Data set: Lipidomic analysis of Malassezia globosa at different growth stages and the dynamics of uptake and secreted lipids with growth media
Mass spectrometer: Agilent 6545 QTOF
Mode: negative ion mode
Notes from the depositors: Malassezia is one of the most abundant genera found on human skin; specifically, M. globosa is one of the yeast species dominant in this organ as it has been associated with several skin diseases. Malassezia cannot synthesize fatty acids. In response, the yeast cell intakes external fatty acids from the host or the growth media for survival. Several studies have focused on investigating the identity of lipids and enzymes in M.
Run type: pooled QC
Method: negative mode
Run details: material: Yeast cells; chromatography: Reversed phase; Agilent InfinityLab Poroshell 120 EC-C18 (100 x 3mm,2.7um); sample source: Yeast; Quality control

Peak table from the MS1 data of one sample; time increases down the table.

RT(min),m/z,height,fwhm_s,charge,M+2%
24.16,1824.431,1.9e3,13,-,-
24.16,163.004,1.1e3,6,-,-
24.16,202.999,1.5e3,9,-,-
24.16,157.013,1.2e3,11,-,-
24.17,458.304,2.9e3,4,-,-
24.17,201.056,1.9e3,5,-,-
24.17,117.000,1.6e3,3,-,-
24.17,1829.428,1.1e3,8,-,-
24.17,207.010,1.0e3,8,-,-
24.17,134.895,2.5e3,28,-,-
24.17,430.272,2.0e3,7,-,-
24.17,1678.392,1.7e3,11,1,-
24.17,277.054,1.4e3,4,-,-
24.17,202.019,1.3e3,4,-,-
24.17,216.055,1.3e3,4,-,-
24.18,456.303,3.0e3,10,-,-
24.18,372.067,1.9e3,3,-,-
24.18,303.054,1.8e3,3,-,-
24.18,204.017,1.6e3,5,-,-
24.18,112.007,1.6e3,4,-,-
24.18,405.100,1.5e3,2,-,-
24.18,276.059,1.5e3,4,-,-
24.18,261.004,1.5e3,9,-,-
24.18,200.059,1.4e3,9,-,-
24.18,173.061,1.3e3,5,-,-
24.18,304.107,1.3e3,3,-,-
24.18,220.053,1.1e3,8,-,-
24.18,202.003,1.1e3,8,-,-
24.18,298.048,3.0e3,4,-,-
24.18,217.053,2.7e3,3,-,-
24.18,289.058,2.4e3,5,-,-
24.18,319.100,2.2e3,4,-,-
24.18,1823.427,1.3e3,11,-,-
24.18,289.109,1.3e3,3,-,-
24.18,172.065,1.2e3,6,-,-
24.18,288.111,1.1e3,3,-,-
24.19,529.465,2.8e3,7,-,-
24.19,318.104,2.4e3,4,-,-
24.19,428.271,1.7e3,8,-,-
24.19,305.104,1.6e3,4,-,-
24.19,1680.389,1.0e3,10,-,-
24.20,144.052,2.6e3,5,-,-
24.20,191.015,1.7e3,6,-,-
24.20,530.468,1.6e3,6,-,-
24.20,272.985,1.6e3,4,-,-
24.20,404.103,1.3e3,5,-,-
24.20,161.005,1.2e3,10,-,-
24.20,146.992,1.1e3,4,-,-
24.20,297.244,1.0e3,11,-,-
24.20,1826.430,2.1e3,13,1,-
24.20,190.004,1.6e3,4,-,-
24.20,313.219,1.4e3,8,-,-
24.20,242.177,1.3e3,9,-,-
24.21,713.622,1.6e3,13,-,-
24.22,1753.409,1.3e3,37,-,-
24.22,444.322,1.5e3,14,-,-
24.22,501.307,1.0e3,11,-,-
24.23,275.057,1.9e3,8,-,-
24.24,1825.430,2.4e3,11,-,-
24.24,118.900,1.1e3,5,-,-
24.25,186.007,1.7e3,10,-,-
24.25,149.009,2.8e3,3,-,-
24.25,1677.392,1.4e3,14,-,-
24.26,416.324,2.7e3,11,-,-
24.26,399.294,1.9e3,4,-,-
24.26,399.312,1.5e3,13,-,-
24.26,161.005,1.2e3,3,-,-
24.26,514.326,2.1e3,10,-,-
24.26,414.311,1.6e3,12,-,-
24.27,431.302,1.1e3,6,-,-
24.27,475.310,1.0e3,4,-,-
24.27,415.320,2.5e3,13,-,-
24.27,104.001,1.1e3,5,-,-
24.28,447.315,3.1e3,12,-,-
24.28,500.365,2.1e3,12,-,-
24.28,472.316,2.4e3,13,-,-
24.29,756.628,1.4e3,10,-,-
24.30,413.309,2.8e3,10,-,-
24.30,412.312,1.4e3,12,-,-
24.30,593.131,1.1e3,19,-,-
24.30,461.330,2.6e3,11,-,-
24.30,446.320,2.1e3,12,-,-
24.30,517.321,1.8e3,8,-,-
24.30,503.321,1.1e3,18,-,-
24.31,475.317,1.1e3,4,-,-
24.31,489.316,3.1e3,10,1,-
24.31,414.328,1.5e3,12,-,-
24.31,769.623,1.3e3,9,-,-
24.31,430.305,1.1e3,7,-,-
24.32,755.625,1.6e3,9,-,-
24.32,967.802,1.3e3,3,-,-
24.32,487.363,2.8e3,11,-,-
24.32,462.314,1.6e3,9,-,-
24.32,1528.355,1.0e3,29,-,-
24.33,502.324,1.3e3,10,-,-
24.33,528.452,1.2e3,18,-,-
24.33,429.304,2.2e3,11,-,-
24.33,530.321,1.3e3,8,-,-
24.33,428.308,1.3e3,10,-,-
24.33,448.317,1.2e3,9,-,-
24.33,559.312,1.2e3,12,-,-
24.33,475.314,1.1e3,5,-,-
24.33,473.366,1.0e3,4,-,-
24.34,418.326,1.7e3,18,-,-
24.35,485.317,2.6e3,10,-,-
24.35,443.351,2.2e3,9,-,-
24.35,1053.888,1.8e3,4,1,39
24.37,102.006,1.6e3,7,-,-
24.37,490.314,1.0e3,4,-,-
24.38,659.401,2.3e3,29,-,-
24.38,1750.421,1.1e3,3,-,-
24.38,136.863,1.1e3,10,-,-
24.39,1754.409,1.1e3,11,-,-
24.39,685.546,1.0e3,8,-,-
24.40,275.057,2.0e3,5,-,-
24.40,190.019,1.4e3,4,-,-
24.40,713.577,1.3e3,7,-,-
24.41,529.465,2.9e3,7,-,-
24.41,117.000,1.6e3,2,-,-
24.41,305.104,1.6e3,3,-,-
24.41,274.060,1.5e3,5,-,-
24.41,304.107,1.3e3,3,-,-
24.41,1177.786,1.3e3,7,-,-
24.41,247.062,1.3e3,4,-,-
24.42,277.054,2.2e3,5,-,-
24.42,216.055,2.1e3,4,-,-
24.42,303.055,1.7e3,4,-,-
24.42,317.106,1.5e3,2,-,-
24.42,510.320,1.4e3,18,-,-
24.42,146.992,1.1e3,2,-,-
24.42,176.019,1.0e3,3,-,-
24.42,319.100,2.9e3,6,-,-
24.42,113.003,2.3e3,5,-,-
24.42,165.001,2.2e3,7,-,-
24.42,173.061,2.1e3,3,-,-
24.42,1752.411,1.6e3,33,-,-
24.42,292.055,1.5e3,4,-,-
24.42,288.112,1.5e3,2,-,-
24.42,374.111,1.1e3,5,-,-
24.42,231.048,1.0e3,2,-,-
24.43,289.109,1.6e3,4,-,-
24.43,191.015,1.5e3,6,-,-
24.43,404.103,1.3e3,4,-,-
24.43,164.004,1.2e3,5,-,-
24.43,509.318,2.8e3,21,-,-
24.43,264.056,2.2e3,6,-,-
24.43,276.058,2.1e3,5,-,-
24.43,1677.393,1.4e3,20,-,-
24.43,146.013,1.3e3,4,-,-
24.43,163.003,1.1e3,5,-,-
24.43,161.009,1.0e3,4,-,-
24.44,1175.779,3.1e3,6,1,-
24.44,144.052,3.0e3,5,-,-
24.44,607.461,1.7e3,8,1,-
24.44,530.468,1.4e3,5,-,-
24.44,308.041,1.1e3,2,-,-
24.45,204.017,1.5e3,6,-,-
24.45,543.299,1.4e3,3,-,-
24.45,129.054,1.2e3,8,-,-
24.45,218.994,1.0e3,14,-,-
24.45,174.007,1.3e3,6,-,-
24.46,1751.411,1.8e3,34,-,-
24.46,1603.374,1.2e3,19,1,100
24.47,241.057,2.2e3,4,-,-
24.47,167.038,1.6e3,2,-,-
24.47,461.330,2.4e3,8,-,-
24.48,114.005,2.1e3,7,-,-
24.49,139.006,2.2e3,2,-,-
24.49,428.308,1.1e3,7,-,-
24.49,415.315,2.2e3,2,-,-
24.49,381.233,1.5e3,8,-,-
24.49,445.086,1.3e3,5,-,-
24.50,755.626,1.4e3,6,1,-
24.50,1028.871,1.2e3,32,-,-
24.50,1675.392,1.1e3,18,-,-
24.50,136.862,1.0e3,7,-,-
24.51,414.311,1.8e3,6,-,-
24.51,1750.411,1.3e3,37,-,-
24.51,543.444,1.2e3,7,-,-
24.51,486.366,1.1e3,7,-,-
24.51,1828.429,1.4e3,12,-,-
24.52,500.366,1.7e3,8,-,-
24.52,531.319,1.1e3,7,-,-
24.52,527.449,2.5e3,9,-,-
24.52,143.901,1.7e3,4,-,-
24.52,503.324,1.2e3,7,-,-
24.53,460.317,3.1e3,8,-,-
24.53,132.867,2.1e3,2,-,-
24.53,1529.355,1.3e3,10,-,-
24.53,294.182,1.2e3,5,-,-
24.53,255.234,1.1e3,5,-,-
24.53,460.333,1.2e3,4,-,-
24.54,516.324,1.4e3,3,-,-
24.55,314.080,3.1e3,7,-,-
24.55,315.077,1.8e3,8,-,-
24.56,190.004,1.9e3,6,-,-
24.56,157.011,1.2e3,3,-,-
24.56,246.065,1.0e3,10,-,-
24.56,201.056,2.4e3,5,-,-
24.56,203.017,1.3e3,8,-,-
24.57,318.104,2.8e3,3,-,-
24.57,175.003,1.4e3,8,-,-
24.57,289.109,1.4e3,4,-,-
24.57,317.107,1.1e3,5,-,-
24.57,404.102,1.9e3,3,-,-
24.57,305.105,1.6e3,3,-,-
24.57,304.107,1.5e3,3,-,-
24.57,263.058,1.4e3,4,-,-
24.57,147.064,1.3e3,4,-,-
24.57,288.112,1.0e3,5,-,-
24.58,217.053,2.7e3,3,-,-
24.58,173.061,2.2e3,3,-,-
24.58,200.060,1.7e3,4,-,-
24.58,292.054,1.6e3,4,-,-
24.58,129.003,1.5e3,6,-,-
24.58,216.055,1.5e3,5,-,-
24.58,953.664,1.3e3,17,-,-
24.58,307.046,1.0e3,3,-,-
24.58,205.014,2.3e3,7,-,-
24.58,276.057,1.9e3,4,-,-
24.58,275.057,1.7e3,3,-,-
24.58,157.014,1.6e3,9,-,-
24.59,405.099,1.4e3,4,-,-
24.59,299.027,1.0e3,12,-,-
24.59,390.105,1.0e3,4,-,-
24.59,265.052,2.9e3,21,-,-
24.61,372.067,2.6e3,3,-,-
24.61,177.001,1.4e3,16,-,-
24.61,241.058,2.0e3,7,-,-
24.61,1676.394,1.5e3,32,-,-
24.61,373.065,1.3e3,8,-,-
24.62,224.029,3.1e3,7,-,-
24.62,143.901,2.0e3,5,-,-
24.63,415.308,2.3e3,3,-,-
24.63,414.309,1.6e3,4,-,-
24.63,747.618,1.3e3,38,-,-
24.63,954.666,1.1e3,7,-,-
24.64,487.365,1.9e3,6,1,-
24.64,413.309,1.6e3,5,-,-
24.64,218.928,1.4e3,3,-,-
24.64,443.320,1.2e3,3,-,-
24.64,163.062,1.0e3,15,-,-
24.65,447.314,1.8e3,6,-,-
24.67,132.014,1.9e3,6,-,-
24.67,454.292,1.8e3,15,-,-
24.68,219.065,1.5e3,7,-,-
24.68,264.056,2.4e3,5,-,-
24.68,161.005,1.1e3,4,-,-
24.69,220.053,1.8e3,4,-,-
24.69,404.103,1.2e3,4,-,-
24.69,117.000,1.7e3,3,-,-
24.69,203.000,1.5e3,13,-,-
24.69,288.113,1.3e3,3,-,-
24.70,725.644,1.6e3,22,-,-
24.70,123.012,1.1e3,6,-,-
24.70,132.995,1.0e3,7,-,-
24.71,128.999,2.3e3,23,-,-
24.71,730.621,2.3e3,57,-,-
24.71,709.649,1.2e3,23,-,-
24.72,337.207,2.1e3,13,1,-
24.72,255.233,1.1e3,9,-,-
24.72,461.310,1.3e3,4,-,-
24.73,447.316,1.5e3,5,1,-
24.73,527.449,1.5e3,6,-,-
24.73,104.001,1.5e3,4,-,-
24.73,701.586,1.1e3,4,-,-
24.74,460.317,2.3e3,2,-,-
24.74,225.026,2.0e3,8,-,-
24.74,257.937,1.2e3,1,-,-
24.75,134.894,1.9e3,6,-,-
24.75,299.045,1.9e3,7,-,-
24.75,551.256,1.1e3,5,-,-
24.76,242.177,1.6e3,13,-,-
24.76,1027.868,1.2e3,18,-,-
24.77,129.020,1.8e3,6,-,-
24.77,304.107,1.5e3,3,-,-
24.78,319.100,2.5e3,4,-,-
24.78,305.104,1.8e3,4,-,-
24.78,190.019,1.6e3,9,-,-
24.79,276.058,2.6e3,3,-,-
24.79,284.269,1.3e3,4,-,-
24.80,133.010,2.7e3,26,-,-
24.81,163.004,1.3e3,2,-,-
24.81,172.830,1.0e3,2,-,-
24.82,458.303,1.1e3,4,-,-
24.82,177.001,1.5e3,2,-,-
24.84,292.055,1.8e3,4,-,-
24.84,128.002,1.7e3,11,-,-
24.84,129.003,1.5e3,2,-,-
24.85,317.107,1.3e3,3,-,-
24.86,289.109,1.7e3,5,-,-
24.86,232.013,1.2e3,2,-,-
24.88,146.012,1.5e3,3,-,-
24.89,167.039,1.1e3,3,-,-
24.92,104.021,2.8e3,8,-,-
24.92,147.009,2.1e3,7,-,-
24.93,304.107,1.4e3,2,-,-
24.93,107.013,1.1e3,5,-,-
24.94,147.064,1.1e3,3,-,-
24.98,172.064,1.8e3,5,-,-
24.98,173.061,1.9e3,2,-,-
24.98,201.055,1.9e3,3,-,-
24.98,216.054,1.4e3,3,-,-
24.99,303.055,1.5e3,3,-,-
24.99,276.058,3.1e3,3,-,-
25.00,290.072,1.1e3,2,-,-
25.01,415.317,1.4e3,14,-,-
25.03,1647.985,1.0e3,17,-,-
25.04,102.957,1.0e3,3,-,-
25.05,202.002,1.3e3,7,-,-
25.05,204.017,1.8e3,16,-,-
25.08,263.058,1.1e3,5,-,-
25.09,143.901,1.2e3,4,-,-
25.10,217.053,1.8e3,7,-,-
25.10,220.053,1.5e3,3,-,-
25.10,129.020,1.3e3,3,-,-
25.11,241.059,1.1e3,3,-,-
25.12,134.865,1.7e3,3,-,-
25.13,217.052,1.7e3,10,-,-
25.14,172.065,1.0e3,4,-,-
25.15,308.042,1.0e3,6,-,-
25.15,225.026,1.0e3,2,-,-
25.16,307.045,1.0e3,4,-,-
25.17,203.017,1.1e3,3,-,-
25.18,191.015,1.2e3,11,-,-
25.19,173.061,1.8e3,2,-,-
25.19,161.063,1.4e3,7,-,-
25.19,304.106,1.2e3,3,-,-
25.20,157.014,1.0e3,14,-,-
25.23,119.052,1.2e3,4,-,-
25.24,177.001,1.7e3,3,-,-
25.24,275.057,1.4e3,14,-,-
25.29,217.055,1.1e3,4,-,-
25.29,201.056,1.6e3,4,-,-
25.30,129.976,1.3e3,7,-,-
25.33,274.059,1.1e3,1,-,-
25.33,955.971,1.8e3,10,-,-
25.33,263.058,1.1e3,4,-,-
25.34,129.004,1.1e3,2,-,-
25.35,415.316,1.3e3,21,-,-
25.38,169.833,1.1e3,4,-,-
25.38,176.005,1.0e3,2,-,-
25.39,217.052,1.2e3,5,-,-
25.40,206.056,1.4e3,9,-,-
25.41,488.312,1.2e3,2,-,-
25.42,272.984,1.3e3,8,-,-
25.42,157.015,1.3e3,4,-,-
25.42,202.999,1.2e3,14,-,-
25.42,241.057,1.0e3,10,-,-
25.43,315.076,1.2e3,6,-,-
25.45,117.000,1.5e3,5,-,-
25.45,154.974,1.0e3,3,-,-
25.47,102.005,1.0e3,2,-,-
25.48,217.055,1.4e3,8,-,-
25.49,116.928,1.4e3,2,-,-
25.51,104.001,1.5e3,3,-,-
25.53,454.291,1.1e3,8,-,-
25.58,103.057,2.6e3,3,-,-
25.58,102.957,1.3e3,7,-,-
25.58,114.005,1.1e3,5,-,-
25.61,203.018,1.0e3,7,-,-
25.63,132.867,1.7e3,4,-,-
25.63,180.973,1.6e3,6,-,-
25.64,129.021,1.2e3,4,-,-
25.66,224.031,1.1e3,2,-,-
25.66,217.055,1.3e3,6,-,-
25.68,175.003,1.5e3,7,-,-
25.70,206.056,1.5e3,2,-,-
25.70,161.063,1.2e3,3,-,-
25.71,128.001,1.4e3,10,-,-
25.71,233.009,1.2e3,10,-,-
25.71,144.052,1.8e3,3,-,-
25.72,187.003,1.4e3,7,-,-
25.77,173.060,1.4e3,2,-,-
25.77,129.001,1.1e3,8,-,-
25.78,248.961,3.1e3,82,-,-
25.79,247.061,1.2e3,4,-,-
25.82,415.320,1.3e3,16,-,-
25.85,103.057,1.8e3,7,-,-
25.86,415.305,1.3e3,3,1,-
25.86,128.999,1.5e3,7,-,-
25.87,240.061,1.8e3,5,-,-
25.92,147.008,1.4e3,2,-,-
25.92,217.055,1.2e3,19,-,-
25.94,144.052,2.1e3,2,-,-
25.97,457.299,1.5e3,5,-,-
25.97,146.012,1.1e3,3,-,-
26.00,415.311,1.5e3,10,-,-
26.02,166.042,1.2e3,9,-,-
26.02,113.004,1.2e3,3,-,-
26.04,358.983,1.1e3,3,-,-
26.05,415.308,1.4e3,3,1,-
26.06,1036.993,1.3e3,3,-,-
26.06,128.999,1.2e3,9,-,-
26.06,242.176,1.2e3,3,-,-
26.09,175.003,1.1e3,8,-,-
26.10,264.056,1.3e3,3,-,-
26.10,415.316,1.3e3,8,-,-
26.11,284.268,1.2e3,3,-,-
26.11,165.001,1.3e3,3,-,-
